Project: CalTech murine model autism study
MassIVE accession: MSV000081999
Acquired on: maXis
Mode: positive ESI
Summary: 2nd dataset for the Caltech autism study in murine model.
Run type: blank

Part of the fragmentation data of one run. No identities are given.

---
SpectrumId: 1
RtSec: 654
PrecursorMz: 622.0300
mz: [123.1149,143.0060,207.9816,212.9149,228.2105,244.9288,245.9313,246.9174,247.9332,270.0254,270.9351,282.2904,282.9767,285.9576,288.9925,294.0156,305.9034,312.9167,329.1976,393.9402,393.9699,395.9800,402.8662,460.2848,477.9927,492.7189,493.9988,510.5969,519.9942,540.0106,557.9656,558.0262,600.9124,619.3758,620.3758,622.0267]
intensity: [55,48,46,54,48,54,57,65,78,54,41,44,54,39,41,43,50,54,41,50,81,59,72,41,67,54,48,61,41,85,55,85,54,180,48,999]

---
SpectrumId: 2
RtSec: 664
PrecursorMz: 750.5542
mz: [97.1017,121.1009,131.0879,135.1151,147.0858,147.1171,184.0732,184.1131,185.0759,203.1798,292.3134,313.2794,359.2554,361.2724,364.2386,365.2999,387.2873,388.2947,423.2660,438.2950,504.3528,605.3339,605.6314,609.5172,610.5300,611.4830,611.5515,612.5118,612.5413,746.5383,746.5887,747.5771,748.5378,748.5730,748.6122,750.5439]
intensity: [45,48,31,44,44,30,999,32,97,55,30,35,30,74,49,33,254,106,38,39,43,45,42,70,31,48,100,34,45,30,43,126,37,38,62,270]

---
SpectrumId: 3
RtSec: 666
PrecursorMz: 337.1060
mz: [128.9674,197.0723,214.8724,244.8443,256.2390,256.2706,293.8845,298.2487,298.3109,299.2097,299.2742,299.3124,310.8590,314.8783,326.9188,335.2206,337.1109]
intensity: [37,36,28,42,39,34,46,31,999,34,51,129,37,42,60,70,108]

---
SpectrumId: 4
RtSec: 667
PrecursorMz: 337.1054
mz: [83.0859,131.0061,137.0948,149.1348,153.1350,167.0389,217.0385,233.0825,298.3095,299.3142,303.9272,307.0017,309.0438,334.1266,335.1318,335.2179,337.1021]
intensity: [107,81,72,70,70,62,64,40,999,164,38,64,48,35,62,51,647]

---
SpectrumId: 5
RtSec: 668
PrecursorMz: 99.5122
mz: [88.0072,96.0131,97.0088,98.0069]
intensity: [211,199,999,361]

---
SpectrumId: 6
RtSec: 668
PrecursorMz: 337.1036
mz: [115.9629,132.9656,137.9690,184.0744,198.0728,249.8904,253.9057,256.2646,298.2762,298.3134,299.3075,300.2021,306.8698,327.8956,329.9671,335.1208,335.1506,335.2250,335.3582,337.1074]
intensity: [62,85,104,81,49,104,46,72,133,299,65,52,114,59,124,65,68,107,91,999]

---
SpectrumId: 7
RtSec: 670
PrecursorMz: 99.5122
mz: [88.0048,97.0089,97.0890,98.0067]
intensity: [801,999,86,177]

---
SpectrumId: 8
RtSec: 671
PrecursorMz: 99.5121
mz: [78.9297,87.0070,88.0012,97.0083]
intensity: [157,178,246,999]

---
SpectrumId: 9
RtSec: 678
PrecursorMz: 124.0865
mz: [123.0507,123.0945,124.0337,124.0854]
intensity: [151,44,105,999]

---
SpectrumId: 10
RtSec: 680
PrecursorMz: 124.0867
mz: [116.9693,124.0869]
intensity: [89,999]

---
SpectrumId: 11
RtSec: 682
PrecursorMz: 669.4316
mz: [87.0446,89.0450,176.9911,201.1269,203.1276,229.1480,242.2804,270.1911,273.1744,277.2202,284.1763,310.8894,333.2700,401.2495,429.2916,497.4369,504.6957,532.9382,606.5032,646.4253,646.9350,666.9606,667.4532,669.4313]
intensity: [132,22,18,21,19,18,18,19,23,22,36,25,17,23,16,26,18,16,18,65,25,141,189,999]

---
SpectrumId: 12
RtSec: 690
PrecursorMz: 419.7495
mz: [86.0965,99.1149,115.9705,124.9980,127.0213,130.9799,141.9916,144.9997,149.0040,151.0101,152.9819,154.9953,156.9944,167.0016,174.9888,176.1191,178.9880,184.0725,189.0045,202.9915,203.0204,211.0251,212.0302,215.0083,216.0576,217.0181,227.0954,240.1068,250.1198,258.9161,260.0141,272.0008,319.0266,358.1081,358.1707,361.1724]
intensity: [888,407,407,444,493,321,481,358,358,345,752,370,333,506,358,358,395,999,641,370,481,345,358,469,333,333,333,506,370,321,469,444,321,358,888,863]

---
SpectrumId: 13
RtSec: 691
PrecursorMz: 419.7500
mz: [79.0534,86.0829,87.0996,124.9980,163.0145,164.9956,169.0168,172.9927,174.9952,181.0082,184.0743,185.0098,188.9430,189.0091,199.1513,203.0160,204.9722,213.0162,215.0323,224.0140,225.0412,243.0605,251.0621,260.0276,263.0601,289.0749,358.1802,360.2411,361.1775,362.1271,362.1637,377.2137,378.2192,382.7512,400.2657,419.7520]
intensity: [528,425,379,655,804,379,494,448,321,505,930,413,321,597,413,333,368,368,390,379,494,344,574,368,333,413,321,344,999,413,333,333,402,402,321,505]

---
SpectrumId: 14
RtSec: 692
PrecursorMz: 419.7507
mz: [88.0689,97.1003,115.0471,124.9965,130.9983,134.9977,142.9832,153.9963,155.0000,170.9857,172.9816,174.9903,177.0004,184.0714,185.0747,187.0023,189.0040,191.0046,191.0324,197.0204,201.0410,211.1149,223.0235,225.0375,229.0363,235.1003,239.2448,247.1008,265.0751,276.0618,319.3305,326.7914,359.1061,361.1688,363.1760,394.7295]
intensity: [289,234,227,572,296,248,289,407,282,324,269,324,303,999,296,289,269,214,227,214,248,317,289,289,338,358,214,214,241,262,269,234,220,827,317,214]

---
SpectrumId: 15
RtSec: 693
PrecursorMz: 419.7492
mz: [131.0908,144.9831,154.9826,155.9958,163.0117,164.9864,169.0151,177.0221,181.0246,184.0735,184.9852,189.0072,191.0090,199.0024,205.0046,207.0301,221.0706,223.0280,237.0382,237.0699,238.1004,252.0652,266.0514,277.0750,291.0837,297.2908,358.1712,359.1664,361.1668,362.1710,364.1907,367.2068,369.2146,384.7057,401.3372,417.7686]
intensity: [211,242,219,250,531,382,336,211,226,999,289,695,203,265,273,219,320,211,406,219,234,304,234,359,304,258,765,242,937,336,226,234,289,281,211,258]

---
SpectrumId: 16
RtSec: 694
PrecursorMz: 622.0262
mz: [133.1029,172.9765,183.9519,208.9740,210.0885,246.9948,269.9257,285.9424,286.9372,289.9483,290.9587,311.9530,331.9421,332.9539,336.9641,350.1237,352.0276,370.9489,411.9801,415.9663,430.7491,437.2372,455.9834,472.8199,475.9969,538.0240,558.0086,575.3726,575.6552,579.2989,599.5048,618.7404,619.3569,619.3922,620.3831,622.0294]
intensity: [41,31,55,31,47,39,57,49,31,31,39,31,42,34,36,59,33,44,29,49,29,29,46,33,29,33,37,31,33,39,37,42,160,88,49,999]

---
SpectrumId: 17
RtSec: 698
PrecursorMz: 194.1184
mz: [135.0430,171.9411,194.1199]
intensity: [328,129,999]

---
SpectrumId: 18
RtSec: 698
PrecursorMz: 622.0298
mz: [121.1031,204.9693,228.8967,229.9195,233.1736,236.9981,264.2601,267.9338,273.9784,285.1153,304.8996,309.9519,331.9565,333.9640,340.2325,341.2024,352.9395,393.9687,407.2651,413.9888,484.9818,487.3368,494.0065,515.3246,533.9626,540.0047,545.4230,546.0981,558.0096,618.4118,618.9048,619.3075,619.3680,619.5309,620.4364,622.0297]
intensity: [43,45,45,64,35,35,38,37,42,35,56,37,40,35,35,42,46,69,43,38,46,40,40,35,43,83,40,53,126,82,93,78,136,35,38,999]

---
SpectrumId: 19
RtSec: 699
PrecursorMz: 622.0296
mz: [119.9594,145.9991,175.1356,212.9145,220.9899,226.9056,245.9457,247.9302,264.2678,290.0932,290.9249,292.9207,299.2755,313.7220,351.9687,353.9626,370.9718,393.9761,415.9808,431.1632,434.9214,457.9804,469.3264,477.9920,527.3577,540.0090,541.0082,549.4840,556.8398,558.0005,611.3825,619.3160,619.3666,619.4373,620.3531,622.0265]
intensity: [50,41,47,45,41,47,41,58,49,49,80,43,60,86,49,41,49,62,65,50,56,41,71,80,41,99,50,49,52,60,60,73,161,63,47,999]

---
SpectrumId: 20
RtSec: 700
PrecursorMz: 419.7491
mz: [86.0946,99.9151,123.1089,124.9999,142.9795,153.0047,163.0165,164.0068,173.0172,179.0001,180.9815,181.0279,184.0714,189.0064,194.0529,194.9994,202.9963,203.0196,222.9961,223.0312,227.0202,228.9948,229.0454,231.0066,231.0302,237.0202,267.1321,280.0668,302.8191,331.1996,344.6828,358.1739,361.1633,363.1759,365.0781,367.2021]
intensity: [450,188,237,434,229,254,279,205,180,188,221,311,999,508,311,197,205,295,246,197,197,229,352,254,246,205,229,197,237,229,221,328,426,246,205,221]

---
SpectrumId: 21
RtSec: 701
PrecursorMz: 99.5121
mz: [90.5073,97.0054,97.1037,97.5126,98.0085,99.5153]
intensity: [468,999,574,680,489,574]

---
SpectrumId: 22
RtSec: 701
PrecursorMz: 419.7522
mz: [86.0959,94.0715,124.9959,125.0825,142.9991,144.0122,148.9902,153.9883,157.0170,163.0188,169.0123,170.9999,176.9856,178.9986,183.0115,184.0740,185.0309,186.9996,189.0058,190.0051,198.9686,220.9968,221.0558,231.0305,233.0334,252.0587,263.0090,263.9921,296.0589,315.1534,333.1567,350.6769,358.1721,361.1759,370.6862,393.7270]
intensity: [245,214,387,275,591,296,275,214,377,306,204,489,214,204,560,999,224,285,795,296,520,255,265,336,428,224,214,214,377,245,347,245,275,408,224,224]

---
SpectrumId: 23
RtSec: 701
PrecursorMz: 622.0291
mz: [87.0409,118.0660,153.0002,177.1272,182.9706,183.9587,212.0241,229.9275,233.1314,290.0044,311.9471,321.1244,329.7895,331.9556,351.9616,361.9269,371.9688,374.9487,380.9446,415.9705,477.9942,478.2882,481.8749,512.0885,515.3191,540.0241,542.0363,574.3588,604.1428,618.3857,618.9189,619.3516,619.3964,619.4719,620.3898,622.0317]
intensity: [97,52,38,97,70,58,42,38,42,40,42,44,73,62,85,87,54,42,38,46,48,50,64,62,52,48,48,50,40,72,52,97,99,60,169,999]

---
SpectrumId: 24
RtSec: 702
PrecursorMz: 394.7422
mz: [83.0845,130.9992,143.0032,151.0088,163.0167,164.0180,167.0089,181.0004,184.0737,185.0100,185.0806,189.0064,191.0161,195.1238,203.0179,213.0258,217.0339,228.0923,231.1563,247.9453,276.0089,283.1298,295.2003,303.2004,310.7911,311.1351,313.1452,313.1746,329.1523,341.1568,349.1739,351.1895,367.1908,368.1974,369.1962,393.2412]
intensity: [509,509,563,490,527,436,509,363,545,926,708,708,999,527,418,890,454,636,418,436,454,509,472,509,563,345,745,381,618,472,726,509,599,381,563,781]

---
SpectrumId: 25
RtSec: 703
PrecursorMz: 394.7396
mz: [86.0938,123.0846,125.0041,139.0056,141.9843,157.0186,163.0195,169.0164,174.9903,184.0694,187.0000,189.0044,189.9987,195.0650,199.0232,209.0783,221.9655,222.0900,231.0511,240.0934,247.0610,253.0713,309.1373,311.1530,322.1632,329.1548,331.1677,331.2117,333.8185,339.1819,340.2290,344.1707,349.1991,392.3724,393.0700,393.2311]
intensity: [406,210,398,195,173,158,315,233,248,150,165,999,173,315,150,173,225,165,150,195,180,255,263,165,143,503,330,135,225,240,150,210,218,143,308,203]

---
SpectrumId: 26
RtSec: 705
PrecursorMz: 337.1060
mz: [85.0992,109.1029,139.1108,152.1424,195.1092,254.0745,267.2733,282.8548,289.8830,310.9059,311.0020,319.3158,321.2782,321.3179,335.1534,337.1055]
intensity: [89,205,171,110,171,123,157,157,144,137,164,233,137,116,192,999]

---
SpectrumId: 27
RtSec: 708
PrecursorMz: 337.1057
mz: [85.0993,154.9978,227.0348,230.8715,239.0732,247.8678,253.0729,255.0517,264.2480,331.9847,337.1058]
intensity: [214,94,77,166,60,73,90,120,162,85,999]

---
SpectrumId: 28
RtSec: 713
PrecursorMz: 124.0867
mz: [122.9964,123.0327,123.0721,123.0907,124.0601,124.0867]
intensity: [64,33,39,93,106,999]

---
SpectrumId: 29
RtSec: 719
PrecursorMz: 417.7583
mz: [81.0688,86.0958,127.1521,142.9980,163.0150,167.0346,167.0751,181.0243,184.0716,195.0731,199.0315,210.0551,217.0350,224.0463,240.9734,248.9458,255.1054,258.0274,259.9991,273.1142,296.1462,309.1345,311.1526,313.1534,329.0821,329.1585,333.6743,340.1812,349.1866,359.1829,360.6809,367.2133,368.2045,385.2650,395.9856,415.2346]
intensity: [348,454,590,454,590,605,515,530,818,424,394,409,878,363,454,348,379,363,454,530,424,500,954,999,636,636,469,454,666,394,379,409,515,439,424,409]

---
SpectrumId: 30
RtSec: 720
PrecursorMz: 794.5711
mz: [87.0442,99.0801,108.0847,117.0902,155.0049,164.0086,175.1338,184.0729,185.0779,231.1621,233.1764,238.0953,262.1636,262.1966,320.2562,330.2824,367.3291,605.5466,606.5587,607.5588,628.5427,649.5226,650.5160,651.5320,653.5496,654.5595,655.4872,655.5501,747.4798,748.4918,760.5980,790.5483,791.5366,792.5433,792.5800,794.5797]
intensity: [125,84,105,123,97,304,382,999,80,88,269,74,88,220,78,84,119,95,210,125,181,111,335,177,814,354,76,271,107,148,127,337,481,280,199,545]

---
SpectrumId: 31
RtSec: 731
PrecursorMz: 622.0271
mz: [81.0303,87.0415,122.0417,157.0972,167.9659,175.1360,246.9194,247.9328,250.9116,252.0916,265.9176,283.2923,308.1506,311.0833,331.1743,369.3894,371.9736,375.9635,414.9617,422.4358,433.9741,513.9198,538.2872,539.9992,541.0048,571.9163,573.3353,577.5355,596.9943,618.5856,619.3187,619.3726,619.4418,620.3717,620.4158,622.0286]
intensity: [43,34,30,57,34,31,40,27,30,47,29,40,30,51,27,30,73,33,29,27,47,57,36,27,39,31,36,44,31,27,36,229,39,101,30,999]

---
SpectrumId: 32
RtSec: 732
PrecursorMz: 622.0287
mz: [156.0083,163.0077,165.1012,166.1248,166.9556,183.0451,197.0469,206.1383,225.9989,269.9327,272.9314,274.9398,291.9291,293.0993,310.3070,332.9437,334.9560,352.9478,396.2917,411.9913,535.4205,539.9717,540.0020,557.9747,573.3544,574.3524,602.9911,611.8200,618.4117,618.5054,619.0907,619.3300,619.3672,619.4227,620.3667,622.0322]
intensity: [49,43,55,55,45,45,43,62,45,53,45,51,51,49,47,47,45,72,55,55,45,80,84,51,72,43,49,72,57,43,57,187,402,43,254,999]

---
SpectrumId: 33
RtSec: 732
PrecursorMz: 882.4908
mz: [184.0719,209.9493,217.9268,233.2509,243.0229,245.1821,246.9068,268.0082,289.9876,303.9971,305.9823,306.9801,307.9924,309.1636,341.3005,468.2818,476.3101,482.8025,506.2357,568.2307,577.5158,578.5209,604.5314,623.4912,626.5013,627.5367,709.9442,711.0947,755.0054,783.5908,813.5369,879.7342,880.3253,880.4873,880.7178,882.4862]
intensity: [74,36,44,44,44,50,97,36,52,44,999,244,79,41,53,55,47,39,50,38,103,64,38,39,39,39,41,47,52,46,39,61,44,480,56,654]

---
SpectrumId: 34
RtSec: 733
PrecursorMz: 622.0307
mz: [102.1002,119.0862,133.0840,155.0095,199.8544,204.9723,215.1591,233.1759,242.1046,250.9732,274.9427,289.9344,290.2541,309.2846,364.3503,371.2385,413.9798,415.9672,416.0515,475.1670,475.9974,477.9810,478.9753,496.0178,527.3672,540.0120,553.3733,573.3600,574.3447,578.0261,581.0834,619.1734,619.3657,620.3720,620.4484,622.0294]
intensity: [35,46,57,39,35,59,30,35,30,41,33,76,33,41,31,35,69,49,36,44,97,36,36,31,44,67,41,59,38,41,31,49,347,104,35,999]

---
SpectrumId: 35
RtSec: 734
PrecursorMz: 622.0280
mz: [155.1841,156.9555,182.9679,198.9788,199.0838,206.9668,211.0213,213.9261,246.9351,248.9229,249.9337,250.9070,291.0402,316.2012,316.8117,331.9521,333.9344,385.2737,391.9781,413.9391,415.9628,430.9792,460.2473,475.9911,478.0132,500.3683,531.7784,540.0159,548.5069,558.0196,618.2932,619.3595,619.9292,620.3727,620.4797,622.0286]
intensity: [46,46,66,66,46,52,54,46,52,60,44,50,44,46,52,64,44,42,39,42,81,48,46,102,58,52,42,48,54,50,42,459,39,158,48,999]

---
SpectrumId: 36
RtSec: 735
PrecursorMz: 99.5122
mz: [88.0083,89.9514,97.0091,99.5116]
intensity: [165,105,615,999]

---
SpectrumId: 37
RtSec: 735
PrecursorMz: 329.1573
mz: [118.9687,128.9628,175.0009,222.8932,230.8878,234.8972,236.8897,240.8765,245.8755,252.9080,263.8873,281.9026,283.1480,287.3256,293.2188,303.2513,303.8395,305.0453,305.3534,308.9101,326.1130,327.1770,327.2478,329.1570]
intensity: [105,82,133,124,96,92,92,96,92,82,137,197,82,101,78,92,96,55,110,87,92,238,151,999]

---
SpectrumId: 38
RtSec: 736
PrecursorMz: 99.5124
mz: [74.9366,83.0880,88.0038,97.0065,98.0074]
intensity: [153,146,445,999,802]

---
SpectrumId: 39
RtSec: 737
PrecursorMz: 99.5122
mz: [82.0694,88.0036,92.9379,97.0106,98.0061]
intensity: [294,455,170,999,178]

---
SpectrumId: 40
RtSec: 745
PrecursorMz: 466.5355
mz: [79.0925,81.0705,180.9134,190.1555,205.1102,209.0824,214.2571,239.1490,307.1126,311.1740,328.0754,355.3234,358.9338,375.1792,383.7932,403.2478,423.0009,423.2402,432.3042,460.7245,464.2762,464.4364,466.5348]
intensity: [64,75,30,51,51,30,22,45,19,42,34,46,35,27,27,45,48,29,56,38,29,30,999]
